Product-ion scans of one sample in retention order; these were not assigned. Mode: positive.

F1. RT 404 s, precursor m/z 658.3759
245.113 999
229.155 381
583.323 273
523.816 200
573.351 194
414.219 116
246.116 105
573.849 94
524.318 87
474.287 83
584.322 74
439.289 71
455.263 71
658.380 70
342.184 64
215.140 59
211.143 58
183.150 56
472.288 55
326.206 54
524.812 48
414.721 46
424.751 46
463.753 44
236.161 43
655.383 42
116.070 39
415.743 38

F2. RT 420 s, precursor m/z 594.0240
594.024 999
580.008 462
581.013 286
360.190 225
309.109 190
263.141 115
582.012 112
229.087 108
311.125 103
269.045 87
215.139 86
363.002 81
229.153 78
592.030 64
579.001 61
157.063 57
356.970 52
361.004 52
211.182 50
548.019 50
344.985 46
379.241 45
120.082 45
294.180 45
327.858 45
239.213 44
354.994 43
270.149 43

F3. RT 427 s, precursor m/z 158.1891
128.060 999
115.053 574
117.067 356
129.066 220
155.061 158
127.051 119
102.045 95
144.081 78
116.059 57
145.064 57
95.047 50
131.087 48
143.073 45
144.057 44
103.055 43
129.043 36
96.051 35
118.038 35
156.063 32
131.009 31
135.100 31
96.937 30

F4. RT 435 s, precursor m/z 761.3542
491.232 999
376.169 695
245.128 441
120.080 419
761.357 404
263.139 363
229.099 343
356.169 281
492.234 264
104.051 259
360.191 236
217.133 233
201.105 228
374.179 196
116.069 195
271.132 153
377.171 150
743.350 92
744.351 91
344.180 76
493.236 71
181.097 71
361.195 66
357.172 62
280.133 61
246.131 58
229.156 57
230.108 52

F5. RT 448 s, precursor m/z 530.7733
157.064 999
229.154 906
229.086 549
105.032 314
271.134 284
129.069 260
261.122 260
245.128 260
120.079 247
217.134 237
233.128 228
136.073 217
406.199 198
399.204 171
127.085 161
383.225 154
286.177 150
155.081 147
174.091 141
285.123 135
388.195 135
318.146 129
123.042 128
302.150 120
183.148 106
158.069 106
408.188 101
485.243 99

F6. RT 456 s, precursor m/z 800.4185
229.154 999
530.297 211
800.422 188
155.081 185
230.158 98
302.150 91
127.085 74
531.300 67
376.223 56
379.201 41
229.086 35
120.079 33
407.197 32
554.263 31
271.133 31
284.139 30
274.155 30

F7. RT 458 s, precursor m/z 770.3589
360.191 999
172.205 692
265.162 401
177.109 389
229.086 376
230.116 376
244.130 376
245.113 367
271.131 350
146.058 286
213.160 282
659.875 278
348.077 256
229.158 248
197.125 235
263.141 235
388.115 230
395.264 222
494.747 222
584.216 213
638.025 213
594.280 209
368.276 205
426.301 205
449.211 205
453.252 205
383.224 201
464.885 196

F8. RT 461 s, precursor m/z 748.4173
245.113 999
583.323 282
246.116 138
584.327 108
658.879 100
708.417 93
511.284 92
748.426 91
708.918 75
609.343 71
659.380 68
101.070 55
455.264 50
456.267 50
609.848 43
197.127 42
342.180 42
472.288 41
296.197 40
271.133 37
744.405 32
682.398 31
560.314 30

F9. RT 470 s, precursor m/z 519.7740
269.185 999
158.154 607
241.191 190
270.189 152
123.115 146
377.171 124
441.208 118
440.708 115
348.167 88
224.164 86
101.070 77
146.059 76
130.048 75
441.705 61
129.065 58
159.157 50
377.671 48
133.085 40
432.197 33

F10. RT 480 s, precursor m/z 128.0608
128.061 999
126.045 688
103.050 350
102.045 315
118.965 232
117.957 136
126.026 136
102.945 131
116.971 123
103.940 83
115.053 83
101.966 48

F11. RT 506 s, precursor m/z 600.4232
133.085 999
186.222 981
437.194 521
102.066 411
119.084 385
109.074 315
177.112 269
131.087 246
124.079 182
129.090 175
438.197 172
146.092 167
187.225 166
147.100 151
153.101 133
135.079 124
175.115 122
415.213 119
103.074 117
168.107 100
158.093 89
138.097 86
101.058 83
173.115 83
197.128 82
134.088 81
191.126 80
131.069 67

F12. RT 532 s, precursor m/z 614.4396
200.237 999
119.084 484
201.240 138
135.079 101
415.212 96
133.084 63
120.087 48
281.138 35

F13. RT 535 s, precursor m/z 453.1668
242.175 999
228.159 517
169.101 159
229.163 140
243.178 138
182.153 132
200.236 132
196.172 114
453.170 112
123.117 37
143.084 34
102.065 34
183.158 33
253.178 33
197.172 32
102.054 31
127.111 31

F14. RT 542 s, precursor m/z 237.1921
105.068 999
107.084 440
165.072 314
123.053 285
98.095 263
123.079 263
136.031 257
135.963 245
156.885 245
181.891 240
139.965 228
157.064 228
225.077 228
108.958 223
139.861 223
205.991 217
121.956 205
136.931 205
166.075 205
103.053 200
127.965 200
174.896 200
153.092 194
224.957 194
117.072 188
102.045 183
202.873 183
235.203 183

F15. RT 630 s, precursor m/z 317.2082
157.084 999
122.095 791
247.726 728
214.256 718
317.210 697
125.975 552
221.886 541
214.047 510
100.944 489
168.867 489
311.197 468
184.886 448
214.892 437
301.160 427
314.336 406
235.893 395
187.861 385
192.907 385
266.023 385
109.096 375
141.966 364
145.966 364
236.875 364
259.143 364
105.067 354
203.908 343
268.060 343
135.013 333

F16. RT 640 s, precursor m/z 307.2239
307.227 999
305.151 422
143.087 362
201.871 335
161.131 329
155.014 322
136.126 315
96.088 309
182.189 302
113.057 295
182.886 295
139.111 288
159.118 288
168.872 288
98.974 282
134.102 261
159.002 261
176.149 261
113.974 255
289.181 255
161.878 248
111.042 241
134.956 241
185.189 241
212.085 241
239.908 241
127.036 235
132.083 235

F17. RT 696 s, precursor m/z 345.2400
345.239 999
341.263 425
107.962 156
116.071 133
137.057 118
157.090 118
343.277 118
131.983 96
312.156 96
213.130 93
145.044 88
176.878 88
190.870 88
266.927 88
342.264 88
127.884 86
143.996 86
291.079 86
210.175 83
341.310 78
190.977 75
249.222 75
242.887 73
216.920 70
140.898 65
185.080 65
247.870 65
177.123 63

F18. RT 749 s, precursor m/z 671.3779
141.112 999
112.085 235
119.084 198
531.274 106
142.115 64
532.276 47
98.068 44
263.128 35

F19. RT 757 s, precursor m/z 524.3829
359.245 999
313.274 508
360.243 458
239.237 389
359.746 360
479.251 223
95.084 196
360.745 182
461.239 143
314.276 136
405.213 126
361.244 118
240.240 118
358.244 115
357.746 111
240.128 101
387.203 99
403.214 97
481.245 86
123.115 79
331.285 78
109.098 68
463.237 64
358.750 61
524.384 56
327.201 56
385.202 56
459.236 54

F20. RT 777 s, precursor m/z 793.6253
221.175 999
250.177 684
226.954 287
408.308 258
441.296 241
283.263 224
362.305 210
266.171 196
249.207 194
236.161 174
243.943 159
164.105 139
220.168 137
158.963 131
205.104 128
251.180 121
263.221 120
184.892 114
265.960 107
207.158 98
320.865 98
406.292 96
206.154 91
588.761 88
388.847 85
248.161 78
294.202 75
292.223 74

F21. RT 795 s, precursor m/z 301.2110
95.084 999
298.309 758
298.344 670
184.889 482
299.346 353
256.260 347
284.294 347
185.889 323
220.031 300
109.872 270
185.907 259
185.118 235
199.984 235
152.125 223
233.901 223
247.238 223
223.016 217
232.905 217
235.898 212
272.903 200
228.231 194
286.048 194
105.067 188
133.081 182
165.018 182
196.872 182
114.063 176
121.081 170

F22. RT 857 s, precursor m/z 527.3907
133.085 999
327.202 916
141.113 795
252.875 795
184.889 738
527.389 734
226.951 488
525.371 386
158.965 337
112.085 318
283.176 307
320.865 272
360.326 269
265.965 261
507.533 246
147.922 242
256.962 242
265.165 231
328.206 231
95.083 189
524.353 189
191.030 182
106.949 170
185.115 170
306.890 170
410.941 170
186.091 163
266.178 163

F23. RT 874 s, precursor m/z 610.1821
355.070 999
283.263 346
356.070 338
357.067 204
281.051 198
221.085 190
299.061 180
239.095 167
267.000 152
415.036 111
147.063 109
149.044 102
158.963 94
285.009 89
610.186 88
226.950 82
222.084 78
284.267 70
265.962 69
400.985 62
416.036 56
282.280 52
255.232 51
373.082 47
223.082 45
608.604 45
167.054 43
418.997 43

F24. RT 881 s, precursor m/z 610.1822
355.069 999
221.084 320
281.051 249
356.070 239
283.263 234
239.094 217
266.998 187
357.069 186
149.044 183
147.065 182
299.061 131
285.009 110
265.962 110
226.952 105
129.986 88
400.984 78
415.039 75
300.062 74
158.965 71
284.265 70
240.095 65
610.186 64
282.053 62
418.992 54
133.085 52
222.086 50
268.000 47
416.039 46

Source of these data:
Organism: Photorhabdus
Instrument: impact
Preparation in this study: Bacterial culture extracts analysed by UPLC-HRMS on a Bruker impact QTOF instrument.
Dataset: Xenorhabdus Photorhabdus GoetheUni
Tags: Xenorhabdus, Photorhabus
Accession: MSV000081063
